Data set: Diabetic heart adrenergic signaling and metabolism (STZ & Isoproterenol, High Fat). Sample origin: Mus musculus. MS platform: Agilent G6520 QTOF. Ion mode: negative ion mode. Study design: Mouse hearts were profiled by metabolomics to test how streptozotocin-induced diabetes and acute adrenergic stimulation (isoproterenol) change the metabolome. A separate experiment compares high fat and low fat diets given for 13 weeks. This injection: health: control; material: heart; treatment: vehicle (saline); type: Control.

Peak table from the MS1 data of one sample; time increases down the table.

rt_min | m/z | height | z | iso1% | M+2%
2.22 | 753.514 | 3.5e3 | 1 | 62 | 65
2.22 | 445.346 | 1.5e3 | 1 | 44 | -
2.22 | 1163.222 | 1.0e3 | - | - | -
2.22 | 693.505 | 8.7e2 | - | - | -
2.22 | 691.507 | 8.5e2 | - | - | -
2.24 | 935.581 | 1.8e3 | 1 | 60 | 72
2.24 | 711.540 | 1.6e3 | - | - | -
2.24 | 1089.204 | 1.4e3 | 1 | 88 | -
2.24 | 799.534 | 1.4e3 | - | - | -
2.24 | 810.575 | 8.1e2 | - | - | -
2.24 | 829.541 | 7.9e2 | 1 | 81 | -
2.25 | 702.573 | 2.6e3 | - | - | -
2.25 | 449.314 | 1.9e3 | - | - | -
2.25 | 1112.945 | 1.9e3 | 1 | 27 | -
2.25 | 435.304 | 1.4e3 | - | - | -
2.25 | 737.312 | 1.4e3 | 1 | 60 | 63
2.25 | 580.323 | 1.2e3 | - | - | -
2.25 | 123.999 | 9.3e2 | - | - | -
2.25 | 699.527 | 9.2e2 | - | - | -
2.27 | 751.535 | 3.1e3 | - | - | -
2.27 | 709.524 | 2.7e3 | 1 | 49 | -
2.27 | 717.504 | 2.4e3 | 1 | 47 | -
2.27 | 549.287 | 1.1e3 | - | - | -
2.27 | 719.512 | 1.0e3 | - | - | -
2.29 | 661.463 | 3.7e3 | 1 | 45 | -
2.29 | 991.917 | 2.4e3 | - | - | -
2.29 | 673.561 | 2.4e3 | - | - | -
2.29 | 1091.203 | 1.7e3 | 1 | 66 | -
2.29 | 135.886 | 1.1e3 | - | - | -
2.29 | 993.912 | 1.1e3 | - | - | -
2.29 | 736.536 | 1.0e3 | - | - | -
2.29 | 695.500 | 9.7e2 | - | - | -
2.29 | 828.551 | 9.4e2 | - | - | -
2.29 | 322.061 | 8.9e2 | - | - | -
2.29 | 1161.950 | 8.8e2 | - | - | -
2.29 | 691.519 | 8.6e2 | - | - | -
2.30 | 687.550 | 3.8e3 | - | - | -
2.30 | 841.935 | 3.4e3 | 1 | 26 | -
2.30 | 757.523 | 3.1e3 | 1 | 55 | -
2.30 | 1123.659 | 3.0e3 | - | - | -
2.30 | 1159.953 | 2.2e3 | - | - | -
2.30 | 701.564 | 2.0e3 | - | - | -
2.30 | 711.534 | 1.7e3 | 1 | 52 | -
2.30 | 691.949 | 1.3e3 | - | - | -
2.30 | 735.529 | 1.3e3 | - | - | -
2.30 | 1009.967 | 1.2e3 | - | - | -
2.30 | 824.947 | 1.2e3 | - | - | -
2.30 | 737.527 | 1.2e3 | - | - | -
2.30 | 938.956 | 1.2e3 | - | - | -
2.30 | 675.547 | 1.0e3 | - | - | -
2.30 | 877.917 | 1.0e3 | - | - | -
2.32 | 136.883 | 3.6e3 | - | - | -
2.32 | 700.572 | 3.4e3 | - | - | -
2.32 | 711.913 | 2.0e3 | - | - | -
2.32 | 674.559 | 2.0e3 | - | - | -
2.32 | 395.077 | 1.9e3 | 1 | 37 | 46
2.32 | 759.533 | 1.7e3 | 1 | 58 | -
2.32 | 475.335 | 1.4e3 | - | - | -
2.32 | 698.570 | 1.3e3 | - | - | -
2.32 | 719.504 | 1.2e3 | - | - | -
2.32 | 613.875 | 1.1e3 | - | - | -
2.32 | 696.565 | 1.1e3 | - | - | -
2.32 | 615.871 | 8.6e2 | - | - | -
2.32 | 713.551 | 8.4e2 | - | - | -
2.34 | 116.920 | 4.3e3 | - | - | -
2.34 | 321.060 | 4.1e3 | - | - | -
2.34 | 666.537 | 1.6e3 | - | - | -
2.34 | 1121.978 | 1.5e3 | - | - | -
2.34 | 662.476 | 1.5e3 | - | - | -
2.34 | 1017.922 | 9.2e2 | - | - | -
2.34 | 501.076 | 8.0e2 | - | - | -
2.35 | 1015.187 | 3.7e3 | 1 | 87 | -
2.35 | 635.183 | 2.9e3 | 1 | 49 | 53
2.35 | 515.131 | 1.7e3 | 1 | 52 | 58
2.35 | 323.059 | 1.5e3 | - | - | -
2.35 | 745.894 | 1.1e3 | - | - | -
2.35 | 859.898 | 8.6e2 | - | - | -
2.37 | 355.094 | 4.2e3 | - | - | -
2.37 | 367.227 | 3.9e3 | 1 | 22 | -
2.37 | 621.576 | 1.6e3 | - | - | -
2.37 | 357.098 | 1.6e3 | - | - | -
2.37 | 648.596 | 1.3e3 | - | - | -
2.39 | 211.067 | 4.1e3 | 1 | 21 | -
2.39 | 863.534 | 3.3e3 | 1 | 55 | -
2.39 | 93.028 | 3.1e3 | - | - | -
2.39 | 812.513 | 3.0e3 | - | - | -
2.39 | 516.281 | 2.8e3 | - | - | -
2.39 | 579.528 | 1.9e3 | - | - | -
2.39 | 606.553 | 1.7e3 | - | - | -
2.39 | 523.262 | 1.3e3 | - | - | -
2.39 | 563.282 | 8.5e2 | - | - | -
2.40 | 511.192 | 3.5e3 | - | - | -
2.40 | 574.293 | 3.2e3 | - | - | -
2.40 | 331.250 | 3.1e3 | 1 | 29 | -
2.40 | 158.077 | 3.1e3 | - | - | -
2.40 | 604.522 | 2.6e3 | - | - | -
2.40 | 1024.534 | 2.6e3 | - | - | -
2.40 | 1014.547 | 2.5e3 | - | - | -
2.40 | 1016.562 | 2.4e3 | - | - | -
2.40 | 329.231 | 2.0e3 | - | - | -
2.40 | 1038.553 | 1.9e3 | - | - | -
2.40 | 512.219 | 1.7e3 | - | - | -
2.40 | 601.306 | 1.7e3 | - | - | -
2.40 | 597.282 | 1.6e3 | - | - | -
2.40 | 498.207 | 1.5e3 | - | - | -
2.40 | 227.188 | 1.4e3 | - | - | -
2.40 | 638.544 | 1.3e3 | - | - | -
2.40 | 465.110 | 1.3e3 | - | - | -
2.42 | 550.292 | 4.3e3 | - | - | -
2.42 | 1018.577 | 4.1e3 | 1 | 59 | 26
2.42 | 542.301 | 4.1e3 | - | - | -
2.42 | 1000.533 | 4.0e3 | - | - | -
2.42 | 1002.547 | 4.0e3 | - | - | -
2.42 | 495.212 | 3.9e3 | - | - | -
2.42 | 518.300 | 3.8e3 | - | - | -
2.42 | 460.237 | 3.2e3 | - | - | -
2.42 | 253.204 | 3.1e3 | - | - | -
2.42 | 952.534 | 3.0e3 | 1 | 49 | -
2.42 | 662.289 | 2.8e3 | - | - | -
2.42 | 500.335 | 2.7e3 | - | - | -
2.42 | 520.317 | 2.4e3 | - | - | -
2.42 | 393.226 | 2.3e3 | - | - | -
2.42 | 942.553 | 2.2e3 | 1 | 48 | 80
2.42 | 678.326 | 1.8e3 | 1 | 53 | -
2.42 | 242.068 | 1.8e3 | - | - | -
2.42 | 498.320 | 1.7e3 | - | - | -
2.42 | 125.022 | 1.5e3 | - | - | -
2.42 | 472.192 | 1.4e3 | - | - | -
2.42 | 489.209 | 1.3e3 | - | - | -
2.42 | 446.176 | 1.3e3 | - | - | -
2.42 | 642.323 | 1.2e3 | - | - | -
2.42 | 488.261 | 1.2e3 | - | - | -
2.42 | 818.551 | 1.1e3 | - | - | -
2.42 | 820.561 | 1.0e3 | - | - | -
2.42 | 594.321 | 1.0e3 | - | - | -
2.42 | 449.248 | 1.0e3 | - | - | -
2.42 | 748.502 | 9.7e2 | - | - | -
2.42 | 289.043 | 9.6e2 | - | - | -
2.44 | 928.535 | 4.4e3 | 1 | 53 | -
2.44 | 468.228 | 4.3e3 | 1 | 33 | -
2.44 | 930.550 | 4.2e3 | 1 | 48 | -
2.44 | 1073.628 | 3.9e3 | 1 | 71 | 103
2.44 | 576.305 | 3.8e3 | 1 | 46 | -
2.44 | 1051.609 | 3.7e3 | 1 | 49 | -
2.44 | 496.259 | 3.6e3 | - | - | -
2.44 | 492.289 | 3.6e3 | - | - | -
2.44 | 1101.650 | 3.3e3 | 1 | 65 | -
2.44 | 793.527 | 3.0e3 | - | - | -
2.44 | 224.057 | 2.6e3 | - | - | -
2.44 | 1103.676 | 2.4e3 | - | - | -
2.44 | 526.286 | 2.0e3 | - | - | -
2.44 | 954.545 | 2.0e3 | 1 | 52 | -
2.44 | 609.365 | 2.0e3 | - | - | -
2.44 | 419.238 | 1.9e3 | - | - | -
2.44 | 407.200 | 1.8e3 | - | - | -
2.44 | 614.296 | 1.8e3 | - | - | -
2.44 | 271.213 | 1.6e3 | - | - | -
2.44 | 970.579 | 1.6e3 | 1 | 55 | -
2.44 | 972.590 | 1.4e3 | - | - | -
2.44 | 125.025 | 1.3e3 | - | - | -
2.44 | 490.282 | 1.1e3 | - | - | -
2.44 | 546.288 | 9.4e2 | - | - | -
2.44 | 968.562 | 8.3e2 | - | - | -
2.45 | 479.281 | 3.6e3 | - | - | -
2.45 | 570.322 | 3.6e3 | 1 | 39 | 43
2.45 | 918.553 | 3.3e3 | 1 | 63 | -
2.45 | 124.992 | 2.6e3 | - | - | -
2.45 | 423.232 | 2.5e3 | - | - | -
2.45 | 957.567 | 2.0e3 | - | - | -
2.45 | 269.203 | 1.9e3 | - | - | -
2.45 | 1106.695 | 1.8e3 | - | - | -
2.45 | 451.259 | 1.5e3 | - | - | -
2.45 | 515.285 | 1.2e3 | - | - | -
2.45 | 78.953 | 1.1e3 | - | - | -
2.45 | 267.184 | 1.1e3 | - | - | -
2.45 | 1047.601 | 9.1e2 | - | - | -
2.47 | 958.579 | 3.6e3 | 1 | 51 | -
2.47 | 1081.654 | 3.5e3 | 1 | 57 | 51
2.47 | 610.377 | 3.1e3 | 1 | 44 | -
2.47 | 241.070 | 2.9e3 | - | - | -
2.47 | 544.295 | 2.5e3 | - | - | -
2.47 | 356.086 | 2.2e3 | - | - | -
2.47 | 974.606 | 2.2e3 | 1 | 58 | -
2.47 | 332.043 | 2.0e3 | - | - | -
2.47 | 296.067 | 1.8e3 | - | - | -
2.47 | 452.263 | 1.1e3 | - | - | -
2.47 | 243.181 | 1.0e3 | - | - | -
2.47 | 334.041 | 7.9e2 | - | - | -
2.48 | 634.358 | 3.5e3 | 1 | 30 | -
2.48 | 431.200 | 2.8e3 | - | - | -
2.48 | 485.245 | 1.2e3 | - | - | -
2.48 | 239.149 | 8.4e2 | - | - | -
2.50 | 277.046 | 3.9e3 | - | - | -
2.50 | 467.176 | 2.1e3 | - | - | -
2.50 | 493.191 | 1.8e3 | - | - | -
2.50 | 521.219 | 1.4e3 | - | - | -
2.50 | 215.153 | 1.2e3 | - | - | -
2.52 | 794.920 | 1.0e3 | - | - | -
2.52 | 222.086 | 8.8e2 | - | - | -
2.52 | 894.911 | 8.2e2 | - | - | -
2.53 | 844.912 | 1.0e3 | - | - | -
2.55 | 263.029 | 1.9e3 | - | - | -
2.55 | 187.122 | 1.4e3 | - | - | -
2.55 | 263.094 | 1.2e3 | - | - | -
2.55 | 944.906 | 9.1e2 | - | - | -
2.57 | 136.883 | 1.4e3 | - | - | -
2.57 | 132.991 | 1.3e3 | - | - | -
2.57 | 832.477 | 1.2e3 | - | - | -
2.57 | 880.523 | 9.7e2 | 1 | 52 | -
2.57 | 168.053 | 8.9e2 | - | - | -
2.58 | 154.937 | 1.5e3 | - | - | -
2.58 | 258.058 | 9.5e2 | - | - | -
2.58 | 818.502 | 8.7e2 | - | - | -
2.58 | 295.043 | 8.3e2 | - | - | -
2.58 | 227.054 | 8.1e2 | - | - | -
2.60 | 172.947 | 2.3e3 | - | - | -
2.60 | 552.280 | 1.9e3 | - | - | -
2.60 | 856.497 | 9.0e2 | - | - | -
2.60 | 269.038 | 8.3e2 | - | - | -
2.63 | 430.954 | 9.9e2 | - | - | -
2.63 | 330.966 | 8.7e2 | - | - | -
2.63 | 819.556 | 8.1e2 | - | - | -
2.65 | 112.040 | 2.4e3 | - | - | -
2.65 | 538.272 | 1.3e3 | - | - | -
2.65 | 248.961 | 1.1e3 | - | - | -
2.65 | 834.482 | 1.1e3 | 1 | 50 | -
2.65 | 581.936 | 9.5e2 | - | - | -
2.65 | 258.907 | 9.5e2 | - | - | -
2.67 | 848.567 | 2.9e3 | - | - | -
2.67 | 411.093 | 1.1e3 | - | - | -
2.67 | 802.531 | 1.1e3 | - | - | -
2.67 | 380.957 | 9.6e2 | - | - | -
2.68 | 824.495 | 2.3e3 | - | - | -
2.68 | 263.102 | 1.4e3 | - | - | -
2.68 | 116.953 | 1.4e3 | - | - | -
2.68 | 637.182 | 8.8e2 | - | - | -
2.68 | 727.501 | 8.5e2 | - | - | -
2.70 | 810.467 | 9.9e2 | 1 | 51 | -
2.70 | 514.269 | 8.4e2 | - | - | -
2.70 | 322.977 | 7.9e2 | - | - | -
2.72 | 826.467 | 1.4e3 | - | - | -
2.72 | 304.047 | 1.0e3 | - | - | -
2.72 | 208.059 | 9.9e2 | - | - | -
2.72 | 519.090 | 9.0e2 | - | - | -
2.72 | 253.012 | 8.7e2 | - | - | -
2.72 | 644.530 | 8.6e2 | - | - | -
2.72 | 375.108 | 8.4e2 | - | - | -
2.73 | 635.183 | 1.4e3 | - | - | -
2.73 | 514.275 | 9.7e2 | - | - | -
2.73 | 796.527 | 9.3e2 | - | - | -
2.75 | 263.098 | 1.5e3 | - | - | -
2.75 | 301.006 | 1.4e3 | - | - | -
2.75 | 191.062 | 8.9e2 | - | - | -
2.75 | 307.071 | 8.6e2 | - | - | -
2.75 | 683.562 | 8.3e2 | - | - | -
2.77 | 401.082 | 1.6e3 | - | - | -
2.77 | 295.040 | 9.5e2 | - | - | -
2.78 | 711.912 | 1.0e3 | - | - | -
2.78 | 324.972 | 7.8e2 | - | - | -
2.80 | 640.170 | 2.3e3 | 1 | 28 | 77
2.82 | 599.201 | 2.2e3 | - | - | -
2.82 | 282.024 | 1.8e3 | - | - | -
2.82 | 578.527 | 1.2e3 | - | - | -
2.82 | 248.958 | 1.1e3 | - | - | -
2.82 | 465.107 | 1.0e3 | - | - | -
2.82 | 146.018 | 9.5e2 | - | - | -
2.83 | 600.197 | 2.1e3 | 1 | 41 | -
2.83 | 1087.480 | 1.6e3 | 1 | 68 | 39
2.83 | 604.195 | 1.4e3 | - | - | -
2.83 | 1129.462 | 1.2e3 | 1 | 61 | 56
2.83 | 1019.571 | 9.5e2 | 1 | 73 | -
2.83 | 1091.567 | 8.3e2 | 1 | 75 | -
2.83 | 802.519 | 8.2e2 | - | - | -
2.85 | 329.229 | 2.9e3 | - | - | -
2.85 | 302.050 | 2.6e3 | - | - | -
2.85 | 330.237 | 8.0e2 | - | - | -
2.85 | 561.215 | 7.9e2 | - | - | -
2.87 | 598.187 | 2.9e3 | - | - | -
2.87 | 1047.515 | 2.1e3 | 1 | 57 | -
2.87 | 886.520 | 1.7e3 | 1 | 65 | -
2.87 | 326.093 | 1.5e3 | - | - | -
2.87 | 215.025 | 1.4e3 | - | - | -
2.87 | 200.045 | 1.3e3 | - | - | -
2.87 | 958.202 | 7.9e2 | - | - | -
2.88 | 578.228 | 3.0e3 | 1 | 35 | -
2.88 | 606.255 | 2.7e3 | 1 | 45 | -
2.88 | 560.217 | 2.7e3 | 1 | 32 | -
2.90 | 522.241 | 3.1e3 | 1 | 42 | -
2.90 | 987.547 | 2.9e3 | 1 | 61 | -
2.90 | 110.018 | 2.1e3 | - | - | -
2.90 | 558.213 | 2.1e3 | 1 | 43 | -
2.90 | 140.004 | 1.9e3 | - | - | -
2.90 | 214.036 | 1.8e3 | - | - | -
2.90 | 250.130 | 1.1e3 | - | - | -
2.92 | 961.540 | 2.7e3 | - | - | -
2.92 | 1009.540 | 9.8e2 | 1 | 62 | -
2.92 | 309.205 | 9.1e2 | - | - | -
2.92 | 576.195 | 8.8e2 | - | - | -
2.93 | 1001.526 | 3.7e3 | 1 | 58 | -
2.93 | 504.285 | 2.6e3 | 1 | 33 | -
2.93 | 351.204 | 2.4e3 | 1 | 25 | -
2.93 | 266.076 | 1.3e3 | - | - | -
2.93 | 236.017 | 1.0e3 | - | - | -
2.95 | 498.239 | 3.2e3 | - | - | -
2.95 | 395.231 | 2.3e3 | - | - | -
2.95 | 439.256 | 1.9e3 | - | - | -
2.95 | 282.026 | 1.2e3 | - | - | -
2.95 | 335.208 | 8.1e2 | - | - | -
2.95 | 484.269 | 8.0e2 | - | - | -
2.97 | 381.218 | 4.2e3 | 1 | 22 | -
2.97 | 977.526 | 3.8e3 | 1 | 54 | -
2.97 | 558.219 | 2.2e3 | 1 | 30 | -
2.97 | 168.978 | 1.7e3 | - | - | -
2.97 | 458.243 | 1.4e3 | 1 | 47 | -
2.97 | 1023.507 | 1.4e3 | 1 | 54 | -
2.97 | 937.539 | 1.3e3 | - | - | -
2.97 | 999.516 | 1.3e3 | - | - | -
2.97 | 862.488 | 1.3e3 | - | - | -
2.98 | 979.538 | 2.2e3 | - | - | -
2.98 | 560.227 | 1.7e3 | - | - | -
2.98 | 520.235 | 1.5e3 | - | - | -
2.98 | 953.528 | 1.3e3 | 1 | 64 | -
2.98 | 490.302 | 1.3e3 | - | - | -
2.98 | 915.543 | 1.1e3 | 1 | 51 | -
2.98 | 864.515 | 1.0e3 | - | - | -
2.98 | 606.554 | 8.2e2 | - | - | -
3.00 | 253.079 | 3.2e3 | - | - | -
3.00 | 425.236 | 2.4e3 | - | - | -
3.00 | 534.217 | 2.2e3 | 1 | 52 | -
3.00 | 494.221 | 2.0e3 | - | - | -
3.00 | 938.528 | 1.6e3 | 1 | 92 | -
3.00 | 943.576 | 1.4e3 | 1 | 46 | -
3.00 | 823.544 | 1.4e3 | - | - | -
3.00 | 941.563 | 1.1e3 | - | - | -
3.00 | 161.033 | 7.9e2 | - | - | -
3.02 | 959.571 | 2.8e3 | 1 | 51 | -
3.02 | 539.246 | 2.6e3 | - | - | -
3.02 | 483.291 | 2.2e3 | - | - | -
3.02 | 981.552 | 2.2e3 | 1 | 58 | -
3.02 | 917.564 | 2.0e3 | 1 | 51 | 25
3.02 | 282.236 | 1.6e3 | - | - | -
3.02 | 469.263 | 1.3e3 | - | - | -
3.02 | 411.225 | 1.3e3 | - | - | -
3.02 | 945.589 | 1.1e3 | 1 | 59 | 64
3.02 | 434.246 | 1.0e3 | - | - | -
3.02 | 496.221 | 9.0e2 | - | - | -
3.02 | 269.231 | 8.0e2 | - | - | -
3.03 | 450.258 | 4.3e3 | - | - | -
3.03 | 536.226 | 4.3e3 | 1 | 43 | -
3.03 | 494.300 | 3.6e3 | 1 | 39 | -
3.03 | 933.558 | 3.0e3 | 1 | 56 | 21
3.03 | 323.174 | 2.8e3 | - | - | -
3.03 | 957.555 | 2.5e3 | 1 | 62 | -
3.03 | 367.204 | 2.4e3 | - | - | -
3.03 | 241.060 | 2.1e3 | - | - | -
3.03 | 256.222 | 2.0e3 | - | - | -
3.03 | 955.541 | 1.9e3 | - | - | -
3.03 | 936.539 | 1.6e3 | - | - | -
3.03 | 931.547 | 1.5e3 | 1 | 67 | -
3.03 | 889.527 | 1.4e3 | - | - | -
3.03 | 465.110 | 1.1e3 | - | - | -
3.03 | 499.260 | 9.3e2 | - | - | -
3.03 | 513.287 | 8.9e2 | - | - | -
3.05 | 163.051 | 3.2e3 | - | - | -
3.05 | 285.085 | 1.9e3 | - | - | -
3.05 | 554.219 | 1.7e3 | - | - | -
3.05 | 455.259 | 1.4e3 | - | - | -
3.05 | 486.270 | 9.8e2 | - | - | -
3.05 | 518.245 | 9.7e2 | - | - | -
3.05 | 929.529 | 8.7e2 | - | - | -
3.05 | 905.527 | 8.3e2 | - | - | -
3.05 | 975.594 | 8.3e2 | - | - | -
3.07 | 474.242 | 3.9e3 | 1 | 37 | -
3.07 | 391.261 | 1.3e3 | - | - | -
3.07 | 282.023 | 1.1e3 | - | - | -
3.07 | 377.216 | 1.1e3 | - | - | -
3.07 | 602.288 | 9.9e2 | - | - | -
3.08 | 562.286 | 1.3e3 | - | - | -
3.08 | 598.196 | 9.9e2 | - | - | -
3.08 | 485.256 | 9.8e2 | - | - | -
3.10 | 441.231 | 1.9e3 | - | - | -
3.10 | 318.965 | 1.7e3 | - | - | -
3.10 | 912.504 | 1.7e3 | - | - | -
3.10 | 965.965 | 1.6e3 | - | - | -
3.10 | 583.227 | 1.2e3 | - | - | -
3.10 | 596.199 | 1.2e3 | - | - | -
3.12 | 275.060 | 2.0e3 | - | - | -
3.12 | 354.190 | 1.1e3 | - | - | -
3.12 | 227.187 | 8.6e2 | - | - | -
3.13 | 349.187 | 4.2e3 | 1 | 24 | 13
3.13 | 508.315 | 1.2e3 | - | - | -
3.13 | 582.347 | 9.0e2 | - | - | -
3.13 | 223.070 | 8.5e2 | - | - | -
3.13 | 259.065 | 8.4e2 | - | - | -
3.13 | 233.061 | 8.1e2 | - | - | -
3.13 | 832.482 | 7.9e2 | - | - | -
3.15 | 263.103 | 2.4e3 | - | - | -
3.15 | 636.185 | 8.8e2 | - | - | -
3.16 | 273.060 | 4.4e3 | - | - | -
3.16 | 467.292 | 2.4e3 | - | - | -
